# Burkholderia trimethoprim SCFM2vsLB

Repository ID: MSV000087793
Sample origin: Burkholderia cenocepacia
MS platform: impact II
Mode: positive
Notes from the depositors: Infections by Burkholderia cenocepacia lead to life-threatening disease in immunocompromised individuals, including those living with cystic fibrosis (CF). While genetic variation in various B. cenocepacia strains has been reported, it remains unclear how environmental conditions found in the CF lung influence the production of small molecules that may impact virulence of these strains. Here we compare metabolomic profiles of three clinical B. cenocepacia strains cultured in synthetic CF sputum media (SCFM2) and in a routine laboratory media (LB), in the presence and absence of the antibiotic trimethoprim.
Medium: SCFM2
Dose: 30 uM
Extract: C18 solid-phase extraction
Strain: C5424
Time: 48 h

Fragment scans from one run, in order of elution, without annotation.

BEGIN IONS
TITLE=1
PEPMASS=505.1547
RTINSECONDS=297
123.0657 127
167.0154 134
171.0467 75
181.0311 49
215.0192 193
230.1156 43
261.0985 57
275.1140 47
291.1450 999
505.1572 343
END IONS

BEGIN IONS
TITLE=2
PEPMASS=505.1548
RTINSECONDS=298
123.0656 141
167.0157 133
171.0468 88
181.0313 48
215.0193 194
230.1162 50
261.0990 55
275.1141 37
291.1451 999
505.1575 359
END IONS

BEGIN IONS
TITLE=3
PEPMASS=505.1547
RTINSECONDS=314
123.0654 129
139.0203 33
167.0155 84
171.0468 51
181.0312 59
215.0191 169
230.1158 46
245.1030 35
258.1107 23
261.0980 55
275.1136 41
291.1449 999
505.1566 207
END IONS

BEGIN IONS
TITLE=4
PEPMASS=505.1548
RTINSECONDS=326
123.0656 110
139.0204 28
167.0155 59
171.0467 32
181.0311 59
215.0190 147
230.1158 41
245.1027 30
261.0979 50
275.1138 36
291.1447 999
292.1476 143
505.1570 156
END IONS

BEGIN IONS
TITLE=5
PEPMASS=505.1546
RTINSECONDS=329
123.0658 101
139.0206 25
167.0155 59
171.0470 32
181.0314 64
215.0192 148
230.1162 37
245.1033 27
258.1110 20
261.0983 48
275.1140 37
291.1449 999
292.1482 148
505.1571 155
END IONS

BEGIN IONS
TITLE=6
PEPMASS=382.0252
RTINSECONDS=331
70.0640 30
199.0246 349
227.0195 202
261.0065 999
END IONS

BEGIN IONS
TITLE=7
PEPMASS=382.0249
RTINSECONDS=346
123.0259 28
199.0237 350
227.0189 208
261.0068 999
END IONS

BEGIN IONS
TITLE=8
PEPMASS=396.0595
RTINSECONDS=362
136.0607 999
199.0242 252
211.9965 128
227.0192 140
261.0069 511
306.9950 117
394.0616 44
END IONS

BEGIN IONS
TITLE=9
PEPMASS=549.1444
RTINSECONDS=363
123.0655 53
213.0035 108
240.9985 106
291.1447 999
END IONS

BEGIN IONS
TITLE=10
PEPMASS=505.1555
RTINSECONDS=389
123.0656 111
139.0205 25
167.0155 31
181.0313 96
215.0190 169
230.1158 55
245.1031 28
258.1109 27
261.0981 63
275.1139 46
291.1456 999
292.1478 242
505.1570 135
END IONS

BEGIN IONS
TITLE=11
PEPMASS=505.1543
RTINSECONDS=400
123.0657 90
167.0156 24
181.0315 60
215.0188 127
230.1159 32
245.1044 22
261.0977 42
275.1132 33
291.1447 999
317.0525 25
503.1418 112
505.1552 110
END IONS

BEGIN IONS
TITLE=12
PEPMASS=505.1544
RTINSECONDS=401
123.0658 105
167.0157 46
181.0311 83
215.0195 138
230.1156 45
245.1026 27
261.0985 53
291.1449 999
317.0525 56
503.1425 133
505.1544 137
END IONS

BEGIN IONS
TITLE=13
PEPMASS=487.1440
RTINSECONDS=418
393.1381 117
439.1468 51
457.1007 334
471.1166 94
487.1469 999
END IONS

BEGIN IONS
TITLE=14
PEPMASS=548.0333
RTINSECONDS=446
123.0655 58
181.0854 44
199.0238 255
211.9955 109
227.0190 224
245.9831 97
261.0068 406
262.0093 22
291.1449 999
363.0401 39
474.1391 44
END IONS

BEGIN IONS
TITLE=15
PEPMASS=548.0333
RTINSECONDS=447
123.0656 52
181.0853 27
199.0240 259
211.9956 110
227.0191 231
245.9836 96
261.0071 418
291.1450 999
292.1480 64
END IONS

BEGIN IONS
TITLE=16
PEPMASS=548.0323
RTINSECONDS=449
123.0656 61
134.0261 29
199.0240 276
211.9956 112
227.0190 241
245.9837 100
261.0070 418
262.0099 22
291.1450 999
END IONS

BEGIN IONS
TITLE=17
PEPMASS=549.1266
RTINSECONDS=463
88.0201 48
134.0260 101
199.0246 77
227.0194 66
291.1442 279
341.1220 34
359.1352 42
379.0149 23
427.1424 70
455.1353 65
469.0996 67
473.0797 61
501.0714 130
531.1195 91
549.1288 999
END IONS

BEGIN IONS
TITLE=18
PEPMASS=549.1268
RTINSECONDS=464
88.0201 42
134.0262 97
199.0244 93
227.0204 83
261.0074 142
291.1453 304
427.1453 49
441.1068 67
469.1018 98
501.0718 134
549.1296 999
END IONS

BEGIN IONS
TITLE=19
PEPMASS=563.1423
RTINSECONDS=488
181.0854 977
182.0887 92
201.0774 29
232.0964 180
300.0292 180
315.0368 36
332.9937 56
348.0163 40
363.0401 981
364.0431 183
501.0722 26
517.1043 29
531.1193 136
533.1069 42
563.1449 999
END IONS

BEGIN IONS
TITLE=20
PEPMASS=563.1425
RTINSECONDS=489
181.0852 945
182.0888 95
201.0780 28
232.0965 180
300.0291 185
315.0362 39
332.9929 59
348.0163 40
363.0400 999
364.0425 174
501.0721 24
517.1031 27
531.1191 149
533.1040 47
563.1445 993
END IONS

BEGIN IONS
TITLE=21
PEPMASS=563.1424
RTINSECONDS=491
181.0856 999
182.0891 96
201.0776 32
232.0965 173
300.0298 181
315.0379 37
332.9940 52
348.0176 33
363.0409 927
501.0744 26
517.1024 25
531.1205 120
563.1456 899
END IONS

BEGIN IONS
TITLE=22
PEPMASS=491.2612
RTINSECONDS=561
382.2939 108
390.2616 545
418.2572 999
444.2362 104
462.2482 192
END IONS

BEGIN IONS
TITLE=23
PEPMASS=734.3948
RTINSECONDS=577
70.0270 123
128.0699 581
139.0496 858
145.0970 588
214.1175 176
266.1144 45
362.2685 51
734.3964 999
END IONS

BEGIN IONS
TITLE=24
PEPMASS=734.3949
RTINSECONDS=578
70.0271 160
128.0699 599
139.0494 831
145.0965 599
197.0918 166
261.1824 141
266.1138 49
330.2439 32
337.2371 39
362.2694 38
734.3962 999
END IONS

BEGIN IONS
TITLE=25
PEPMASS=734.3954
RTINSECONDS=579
70.0271 170
82.0637 129
128.0698 730
139.0498 999
145.0966 673
153.0639 31
197.0919 172
214.1185 180
223.0717 31
261.1827 201
330.2432 40
337.2374 31
734.3964 780
END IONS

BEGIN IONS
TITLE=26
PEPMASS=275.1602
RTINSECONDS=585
153.0001 90
185.9796 171
213.9741 356
228.9989 153
233.9836 88
246.9553 364
275.1614 999
END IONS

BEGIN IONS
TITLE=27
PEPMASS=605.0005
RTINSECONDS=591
236.0203 27
268.9991 117
296.9942 245
315.0049 999
END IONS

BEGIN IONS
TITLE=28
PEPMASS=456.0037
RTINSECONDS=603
215.0193 45
330.0228 52
363.0044 169
410.0007 342
456.0057 999
END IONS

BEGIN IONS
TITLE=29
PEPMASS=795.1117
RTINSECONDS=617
229.0358 37
276.9478 999
278.9449 118
795.1133 283
END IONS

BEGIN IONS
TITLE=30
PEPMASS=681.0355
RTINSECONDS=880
231.1427 48
350.2578 231
353.2660 999
515.3951 116
END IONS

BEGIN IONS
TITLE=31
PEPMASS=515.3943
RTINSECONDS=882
71.0836 39
85.1000 64
112.0271 335
121.0319 32
131.0012 147
223.0487 284
231.1428 435
240.1477 41
295.1946 190
313.2051 150
331.2153 98
350.2575 999
387.2420 201
515.3951 348
END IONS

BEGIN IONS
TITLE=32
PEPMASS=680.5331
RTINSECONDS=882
231.1424 96
350.2577 610
353.2657 999
387.2425 26
515.3957 250
END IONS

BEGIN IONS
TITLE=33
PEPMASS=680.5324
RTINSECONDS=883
231.1428 96
350.2581 560
353.2662 999
387.2426 21
515.3962 221
END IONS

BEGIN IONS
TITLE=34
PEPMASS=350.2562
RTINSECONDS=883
81.0682 66
95.0840 109
112.0269 312
131.0007 969
223.0484 216
295.1940 601
313.2045 483
350.2583 999
END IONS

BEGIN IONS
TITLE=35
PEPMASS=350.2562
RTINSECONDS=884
85.0994 109
112.0269 539
131.0005 952
295.1941 600
313.2043 553
350.2565 999
END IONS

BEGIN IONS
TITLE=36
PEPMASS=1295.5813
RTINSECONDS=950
637.3066 100
659.2870 999
660.2917 362
977.9368 154
1293.5931 74
1295.5863 513
END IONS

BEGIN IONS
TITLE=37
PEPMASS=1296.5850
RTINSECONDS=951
637.3028 48
659.2865 999
660.2900 391
977.4337 242
1296.5881 542
END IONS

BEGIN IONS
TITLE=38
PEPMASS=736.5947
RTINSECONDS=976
245.1581 46
378.2892 364
381.2973 999
557.4423 161
END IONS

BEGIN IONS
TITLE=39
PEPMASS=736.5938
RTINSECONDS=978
245.1582 43
378.2893 345
381.2971 999
557.4423 145
END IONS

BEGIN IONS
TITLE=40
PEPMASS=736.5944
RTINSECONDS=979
245.1583 40
378.2885 365
381.2967 999
557.4421 171
END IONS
